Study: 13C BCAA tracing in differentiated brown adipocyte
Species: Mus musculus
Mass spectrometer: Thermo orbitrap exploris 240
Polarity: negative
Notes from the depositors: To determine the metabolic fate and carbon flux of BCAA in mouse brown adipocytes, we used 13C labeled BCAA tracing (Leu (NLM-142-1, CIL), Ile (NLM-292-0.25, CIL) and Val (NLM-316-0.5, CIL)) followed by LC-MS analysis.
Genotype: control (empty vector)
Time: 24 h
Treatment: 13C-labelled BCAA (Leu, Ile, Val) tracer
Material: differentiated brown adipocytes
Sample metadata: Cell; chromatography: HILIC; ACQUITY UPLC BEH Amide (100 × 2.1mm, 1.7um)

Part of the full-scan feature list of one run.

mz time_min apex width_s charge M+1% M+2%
154.975 8.08 1.1e6 6 1 3 -
232.952 8.08 3.4e5 6 - - -
175.016 8.08 1.6e5 3 - - -
290.968 8.08 9.9e4 5 - - -
173.009 8.09 1.1e6 15 - - -
119.035 8.09 4.3e5 17 - - -
261.073 8.09 2.6e5 3 - - -
259.022 8.09 1.1e5 6 - - -
511.074 8.09 9.6e4 3 - - -
338.067 8.11 3.2e5 3 - - -
179.038 8.11 1.6e5 31 - - -
362.050 8.11 1.2e5 5 - - -
203.074 8.11 9.6e4 31 - - -
202.085 8.12 1.8e5 24 - - -
247.057 8.12 1.7e5 4 - - -
347.002 8.12 1.6e5 8 - - -
118.015 8.12 1.6e5 3 - - -
196.037 8.12 1.3e5 20 - - -
454.571 8.12 1.1e5 3 - - -
233.957 8.12 1.1e5 5 - - -
87.009 8.14 4.4e5 35 1 10 -
260.976 8.14 1.8e5 13 - - -
175.016 8.14 1.4e5 6 - - -
194.027 8.14 1.3e5 15 - - -
113.015 8.14 1.3e5 9 - - -
273.010 8.14 9.0e4 7 - - -
112.052 8.14 8.9e4 145 - - -
213.002 8.14 8.7e4 9 - - -
577.012 8.15 3.9e5 4 - - -
178.973 8.15 3.8e5 10 - - -
112.012 8.15 3.2e5 29 - - -
310.979 8.15 1.8e5 5 - - -
337.041 8.15 1.6e5 29 - - -
129.019 8.15 1.5e5 15 - - -
85.029 8.15 1.3e5 29 - - -
317.028 8.15 1.2e5 5 - - -
282.958 8.15 9.7e4 14 - - -
298.932 8.15 9.3e4 9 - - -
112.986 8.17 6.6e5 9 - - -
191.015 8.17 6.6e5 10 1 14 -
189.004 8.17 4.9e5 5 1 13 -
191.012 8.17 2.6e5 13 - - -
216.929 8.17 2.1e5 10 - - -
191.009 8.17 1.5e5 9 - - -
412.068 8.17 1.4e5 3 - - -
195.031 8.17 1.4e5 20 - - -
314.906 8.17 1.0e5 6 - - -
402.995 8.18 7.7e5 4 1 16 -
236.957 8.18 1.1e5 4 - - -
184.002 8.18 7.7e4 4 - - -
174.988 8.19 2.8e5 3 - - -
441.033 8.19 2.7e5 5 1 8 -
174.947 8.19 2.6e5 10 - - -
289.116 8.19 2.6e5 3 - - -
292.995 8.19 1.4e5 6 - - -
218.947 8.19 1.3e5 3 - - -
423.022 8.19 7.7e4 3 - - -
191.026 8.21 5.8e5 4 - - -
176.936 8.21 1.4e5 14 - - -
202.084 8.21 1.3e5 20 - - -
304.018 8.21 1.1e5 7 - - -
357.947 8.21 1.0e5 8 - - -
297.956 8.21 7.7e4 7 - - -
140.012 8.22 1.0e6 7 - - -
222.015 8.22 3.5e5 7 - - -
194.947 8.22 2.3e5 14 - - -
259.971 8.22 2.2e5 5 - - -
610.113 8.22 1.9e5 3 1 34 -
281.031 8.22 1.5e5 4 - - -
303.013 8.22 9.0e4 5 - - -
341.973 8.22 8.2e4 9 - - -
237.989 8.24 3.8e5 7 - - -
78.959 8.24 3.1e5 22 - - -
179.038 8.24 1.6e5 8 - - -
217.989 8.24 1.1e5 7 - - -
480.982 8.24 9.9e4 4 - - -
191.011 8.25 2.0e5 10 1 15 -
175.016 8.25 8.2e4 4 - - -
439.096 8.25 7.5e4 5 - - -
289.010 8.27 4.3e5 3 - - -
259.023 8.27 2.4e5 4 - - -
495.957 8.27 1.8e5 7 - - -
469.027 8.27 1.3e5 3 - - -
394.978 8.27 9.8e4 5 - - -
112.986 8.28 6.9e5 5 - - -
418.006 8.28 9.1e4 4 - - -
314.976 8.29 1.7e5 5 - - -
402.011 8.29 1.2e5 3 - - -
371.929 8.29 1.1e5 5 - - -
353.004 8.29 9.5e4 3 - - -
119.035 8.31 4.6e5 11 - - -
74.025 8.31 2.2e5 95 - - -
202.073 8.31 1.4e5 22 - - -
273.002 8.31 1.4e5 3 - - -
565.956 8.31 1.3e5 3 - - -
543.945 8.31 1.2e5 4 - - -
668.991 8.31 8.3e4 3 - - -
454.978 8.31 7.8e4 3 - - -
587.979 8.32 7.2e5 4 1 28 13
201.026 8.32 5.2e5 118 1 6 16
